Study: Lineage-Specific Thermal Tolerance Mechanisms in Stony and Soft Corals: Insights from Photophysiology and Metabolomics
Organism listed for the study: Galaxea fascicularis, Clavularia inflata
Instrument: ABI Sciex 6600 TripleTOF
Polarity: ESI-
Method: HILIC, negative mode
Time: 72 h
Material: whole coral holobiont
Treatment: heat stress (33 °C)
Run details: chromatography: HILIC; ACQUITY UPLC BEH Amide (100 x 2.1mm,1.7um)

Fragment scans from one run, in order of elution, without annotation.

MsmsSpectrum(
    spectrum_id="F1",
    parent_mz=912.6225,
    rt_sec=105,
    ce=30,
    data=[
    (103.0031,18),
    (116.9252,7),
    (327.2289,9),
    (723.4764,9),
    (723.5356,46),
    (754.5809,9),
    (808.6253,56),
    (810.6458,97),
    (810.7090,5),
    (862.5579,25),
    (912.6182,100)
]
)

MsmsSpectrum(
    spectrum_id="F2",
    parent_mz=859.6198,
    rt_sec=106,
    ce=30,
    data=[
    (61.9891,76),
    (349.1953,7),
    (755.5681,4),
    (782.5650,3),
    (785.5506,8),
    (796.6323,9),
    (799.6265,8),
    (818.5833,5),
    (859.6147,100)
]
)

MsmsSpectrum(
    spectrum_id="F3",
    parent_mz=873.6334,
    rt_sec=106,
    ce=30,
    data=[
    (61.9887,77),
    (813.6484,9),
    (873.6444,100)
]
)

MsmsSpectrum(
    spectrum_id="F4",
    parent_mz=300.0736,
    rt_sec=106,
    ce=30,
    data=[
    (45.9982,20),
    (75.0108,100),
    (95.9568,85),
    (96.9587,28),
    (111.0188,30)
]
)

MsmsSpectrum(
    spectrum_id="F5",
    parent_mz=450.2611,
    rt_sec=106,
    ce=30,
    data=[
    (61.9886,11),
    (61.9947,11),
    (78.9602,49),
    (393.2353,100),
    (393.2538,36)
]
)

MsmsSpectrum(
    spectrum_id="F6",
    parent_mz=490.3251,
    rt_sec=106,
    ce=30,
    data=[
    (170.0931,14),
    (253.0917,23),
    (253.2155,70),
    (254.1029,6),
    (254.2206,100)
]
)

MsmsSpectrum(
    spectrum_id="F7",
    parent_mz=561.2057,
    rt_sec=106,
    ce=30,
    data=[
    (279.2305,100),
    (279.2414,60),
    (561.2065,57)
]
)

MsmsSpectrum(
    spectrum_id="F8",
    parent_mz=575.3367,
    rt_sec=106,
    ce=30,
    data=[
    (61.9891,29),
    (253.0946,15),
    (279.2304,100)
]
)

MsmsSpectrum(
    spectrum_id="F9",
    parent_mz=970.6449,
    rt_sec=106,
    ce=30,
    data=[
    (159.0308,8),
    (187.0215,40),
    (287.2022,18),
    (302.2202,15),
    (379.1059,4),
    (397.1339,30),
    (633.3462,27),
    (652.3621,17),
    (656.3116,17),
    (782.6139,100),
    (782.6586,36),
    (796.6254,31),
    (810.6281,19),
    (812.6510,37),
    (896.6893,6),
    (910.5485,52)
]
)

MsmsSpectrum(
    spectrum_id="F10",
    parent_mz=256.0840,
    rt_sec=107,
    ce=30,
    data=[
    (59.0156,26),
    (96.9623,100),
    (182.0476,54)
]
)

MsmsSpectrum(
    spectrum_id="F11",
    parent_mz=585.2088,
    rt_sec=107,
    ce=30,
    data=[
    (253.0894,4),
    (289.1747,6),
    (481.1984,13),
    (509.1962,100),
    (541.2172,10)
]
)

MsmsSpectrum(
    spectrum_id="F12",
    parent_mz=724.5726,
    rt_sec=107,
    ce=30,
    data=[
    (303.2282,100),
    (304.2330,81),
    (305.2432,33),
    (436.2867,7),
    (437.2774,11),
    (438.2903,16),
    (573.2959,7),
    (661.3425,5),
    (722.1909,5)
]
)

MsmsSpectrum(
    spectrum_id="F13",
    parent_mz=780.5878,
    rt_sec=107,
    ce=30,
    data=[
    (119.0326,1),
    (303.2357,4),
    (331.2579,3),
    (332.2599,1),
    (466.3413,2),
    (494.3661,2),
    (618.5359,1),
    (722.4907,3),
    (726.5353,3),
    (730.5671,7),
    (780.5864,100)
]
)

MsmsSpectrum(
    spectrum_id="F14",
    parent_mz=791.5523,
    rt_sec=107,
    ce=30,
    data=[
    (61.9899,4),
    (600.5140,7),
    (709.4670,2),
    (717.5259,2),
    (717.5609,6),
    (731.5602,10),
    (755.5701,18),
    (755.6039,27),
    (780.5692,4),
    (780.6162,8),
    (791.5502,100)
]
)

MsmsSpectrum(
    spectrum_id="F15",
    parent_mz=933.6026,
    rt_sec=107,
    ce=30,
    data=[
    (275.1978,51),
    (276.2041,24),
    (277.2054,32),
    (301.2220,3),
    (379.1205,38),
    (397.1199,42),
    (397.1516,21),
    (398.1301,27),
    (415.1388,7),
    (417.1440,4),
    (631.3260,22),
    (655.3216,18),
    (656.3242,32),
    (657.3387,100),
    (675.3412,5),
    (675.3594,9),
    (859.5735,16)
]
)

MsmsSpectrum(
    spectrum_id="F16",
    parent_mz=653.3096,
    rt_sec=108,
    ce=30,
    data=[
    (59.0145,7),
    (141.0190,16),
    (143.0401,11),
    (175.1532,12),
    (229.1973,19),
    (253.0936,100),
    (273.1822,94),
    (397.1284,9),
    (464.3002,63),
    (531.1492,47),
    (533.2551,16),
    (593.2751,5)
]
)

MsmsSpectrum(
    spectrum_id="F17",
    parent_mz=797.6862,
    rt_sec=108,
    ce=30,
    data=[
    (616.5646,34),
    (617.5682,100),
    (635.5713,84),
    (712.5278,24)
]
)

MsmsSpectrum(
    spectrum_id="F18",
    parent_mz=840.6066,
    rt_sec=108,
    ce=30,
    data=[
    (755.5847,17),
    (766.5381,22),
    (766.5829,21),
    (780.5400,10),
    (780.5640,10),
    (780.5961,100),
    (782.6061,16),
    (790.5082,7),
    (790.5477,17),
    (794.5931,38),
    (794.6397,24),
    (797.5666,17),
    (797.6231,68),
    (797.6522,54)
]
)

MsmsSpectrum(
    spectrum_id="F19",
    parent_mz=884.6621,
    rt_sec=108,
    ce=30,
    data=[
    (116.9279,5),
    (796.6355,4),
    (808.6046,8),
    (810.6047,7),
    (810.6520,27),
    (822.6246,9),
    (822.6533,5),
    (824.6569,100),
    (834.5690,7),
    (884.6725,9)
]
)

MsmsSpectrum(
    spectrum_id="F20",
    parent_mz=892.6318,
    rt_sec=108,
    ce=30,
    data=[
    (94.9826,5),
    (807.6166,30),
    (810.6493,90),
    (810.7023,13),
    (818.5684,100),
    (818.6287,10),
    (832.6205,72),
    (865.5622,17)
]
)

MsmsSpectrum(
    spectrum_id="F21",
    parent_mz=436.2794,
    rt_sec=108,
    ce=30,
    data=[
    (61.9900,7),
    (78.9592,13),
    (196.0482,16),
    (239.2302,26),
    (256.2257,14),
    (256.2352,5),
    (283.2622,19),
    (319.2286,5),
    (436.2746,100)
]
)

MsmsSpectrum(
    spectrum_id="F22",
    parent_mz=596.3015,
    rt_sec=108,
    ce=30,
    data=[
    (40.0212,24),
    (61.9867,29),
    (84.0097,100),
    (253.0795,60),
    (275.2011,98),
    (276.2018,83),
    (360.1719,59),
    (360.1813,83)
]
)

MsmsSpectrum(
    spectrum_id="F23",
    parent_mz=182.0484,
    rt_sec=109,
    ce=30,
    data=[
    (96.9615,100)
]
)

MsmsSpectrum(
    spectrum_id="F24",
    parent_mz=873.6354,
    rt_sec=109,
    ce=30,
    data=[
    (61.9895,94),
    (720.4930,7),
    (780.5840,29),
    (794.6265,3),
    (812.6330,4),
    (813.6130,4),
    (813.6605,25),
    (854.5964,7),
    (873.6330,100)
]
)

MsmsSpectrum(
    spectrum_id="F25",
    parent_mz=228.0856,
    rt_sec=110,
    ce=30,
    data=[
    (83.9923,100)
]
)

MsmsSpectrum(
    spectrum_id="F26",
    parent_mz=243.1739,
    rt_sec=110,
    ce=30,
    data=[
    (61.9884,97),
    (62.9879,32),
    (79.9580,11),
    (96.9584,100),
    (138.9131,9),
    (161.0422,5)
]
)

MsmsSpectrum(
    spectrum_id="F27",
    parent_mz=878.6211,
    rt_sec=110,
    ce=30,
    data=[
    (327.2462,3),
    (778.5659,28),
    (778.6188,7),
    (796.6194,8),
    (804.5551,28),
    (804.5906,100),
    (818.5522,7)
]
)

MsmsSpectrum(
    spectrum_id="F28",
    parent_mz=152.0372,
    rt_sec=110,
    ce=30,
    data=[
    (79.9589,100),
    (116.9346,14),
    (122.0369,19)
]
)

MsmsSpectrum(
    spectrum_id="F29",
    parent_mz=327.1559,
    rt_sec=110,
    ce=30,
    data=[
    (327.1652,100)
]
)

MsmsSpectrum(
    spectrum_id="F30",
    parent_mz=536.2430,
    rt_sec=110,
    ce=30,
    data=[
    (61.9870,63),
    (196.0414,22),
    (308.2559,42),
    (308.2674,84),
    (347.2628,89),
    (436.2779,100),
    (500.2700,71)
]
)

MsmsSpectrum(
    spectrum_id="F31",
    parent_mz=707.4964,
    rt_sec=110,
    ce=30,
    data=[
    (303.2327,27),
    (403.2539,18),
    (707.4904,100)
]
)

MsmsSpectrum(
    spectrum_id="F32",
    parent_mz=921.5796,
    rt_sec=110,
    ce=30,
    data=[
    (724.5319,54),
    (820.5654,73),
    (829.6085,31),
    (847.5936,100),
    (847.6842,11)
]
)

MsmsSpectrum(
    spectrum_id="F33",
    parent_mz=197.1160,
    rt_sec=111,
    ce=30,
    data=[
    (59.0144,100),
    (76.9743,14),
    (109.0278,25),
    (119.0090,9),
    (119.0187,31),
    (134.8751,28),
    (136.9310,29),
    (178.9849,22)
]
)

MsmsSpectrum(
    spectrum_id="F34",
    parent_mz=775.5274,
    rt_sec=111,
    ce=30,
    data=[
    (61.9877,51),
    (715.5337,11),
    (715.5643,28),
    (754.5670,100),
    (775.5209,98)
]
)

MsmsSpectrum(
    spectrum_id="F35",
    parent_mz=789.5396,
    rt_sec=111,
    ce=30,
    data=[
    (61.9887,72),
    (728.5237,20),
    (789.5374,100)
]
)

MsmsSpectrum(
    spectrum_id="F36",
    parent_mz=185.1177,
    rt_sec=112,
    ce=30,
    data=[
    (111.0086,100)
]
)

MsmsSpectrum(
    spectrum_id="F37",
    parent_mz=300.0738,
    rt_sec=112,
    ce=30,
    data=[
    (61.9896,100),
    (95.9519,41),
    (96.9628,54),
    (138.0001,28)
]
)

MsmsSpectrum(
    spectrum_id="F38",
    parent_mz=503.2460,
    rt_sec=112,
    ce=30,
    data=[
    (305.1796,32),
    (323.1851,100)
]
)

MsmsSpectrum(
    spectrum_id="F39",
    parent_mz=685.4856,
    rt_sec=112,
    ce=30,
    data=[
    (578.2640,7),
    (685.4906,100)
]
)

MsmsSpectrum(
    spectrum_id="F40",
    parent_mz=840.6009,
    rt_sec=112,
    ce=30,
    data=[
    (303.2276,4),
    (752.5589,3),
    (755.5992,7),
    (766.5555,100),
    (768.6114,4),
    (778.5641,4),
    (780.5911,82),
    (780.6234,16),
    (790.5450,21),
    (840.6008,23)
]
)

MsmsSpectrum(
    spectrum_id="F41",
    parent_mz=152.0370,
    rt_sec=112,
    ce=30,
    data=[
    (59.0156,4),
    (79.9588,100),
    (93.9720,7),
    (106.0416,8),
    (121.0245,8),
    (122.0357,30)
]
)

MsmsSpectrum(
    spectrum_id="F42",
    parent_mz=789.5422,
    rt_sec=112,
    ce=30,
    data=[
    (61.9885,100),
    (707.4778,7),
    (729.5585,30),
    (780.5776,49),
    (780.5979,16),
    (789.5347,21),
    (789.5527,20)
]
)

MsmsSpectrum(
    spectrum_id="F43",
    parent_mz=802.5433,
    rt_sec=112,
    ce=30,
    data=[
    (303.2328,4),
    (728.5624,7),
    (750.5337,7),
    (752.5554,100),
    (802.5461,13)
]
)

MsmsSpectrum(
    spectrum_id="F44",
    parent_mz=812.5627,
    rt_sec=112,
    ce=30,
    data=[
    (303.2326,3),
    (738.5079,17),
    (751.5118,4),
    (751.5734,7),
    (752.5554,100),
    (785.5415,10)
]
)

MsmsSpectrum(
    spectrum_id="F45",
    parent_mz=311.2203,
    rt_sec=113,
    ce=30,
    data=[
    (59.0143,88),
    (83.0521,100),
    (131.0766,42),
    (135.0790,32),
    (135.0864,21),
    (137.0967,64),
    (163.0719,35),
    (181.0868,92),
    (183.0044,25)
]
)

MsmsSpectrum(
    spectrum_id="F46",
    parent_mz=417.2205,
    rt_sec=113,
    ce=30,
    data=[
    (59.0134,30),
    (61.9904,15),
    (183.0974,9),
    (253.0921,10),
    (255.2062,10),
    (255.2292,93),
    (273.2248,56),
    (299.2105,11),
    (317.2139,29),
    (335.2294,100),
    (339.1962,18),
    (381.2640,50),
    (399.1927,13)
]
)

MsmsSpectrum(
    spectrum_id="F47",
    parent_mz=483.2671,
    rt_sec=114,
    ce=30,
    data=[
    (152.9979,4),
    (227.0313,7),
    (255.2301,100),
    (394.2817,5),
    (483.2657,67)
]
)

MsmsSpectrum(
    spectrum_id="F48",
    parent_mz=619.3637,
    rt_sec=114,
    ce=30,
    data=[
    (466.3148,10),
    (591.3276,4),
    (592.3480,57),
    (592.3719,24),
    (619.3679,100)
]
)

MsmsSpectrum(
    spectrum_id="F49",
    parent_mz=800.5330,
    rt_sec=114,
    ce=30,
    data=[
    (277.2172,3),
    (726.5111,6),
    (726.5453,26),
    (750.5392,100),
    (800.5349,13)
]
)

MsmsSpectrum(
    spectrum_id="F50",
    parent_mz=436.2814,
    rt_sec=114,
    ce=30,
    data=[
    (61.9890,3),
    (78.9571,8),
    (130.0856,3),
    (140.0070,6),
    (140.0185,13),
    (143.0352,3),
    (196.0404,22),
    (239.2489,16),
    (283.2495,7),
    (283.2615,16),
    (375.2219,13),
    (436.2766,100)
]
)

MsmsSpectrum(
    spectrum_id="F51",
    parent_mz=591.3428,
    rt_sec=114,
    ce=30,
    data=[
    (375.2242,3),
    (393.2469,5),
    (514.2841,12),
    (564.3204,100),
    (564.3616,6),
    (591.3391,43)
]
)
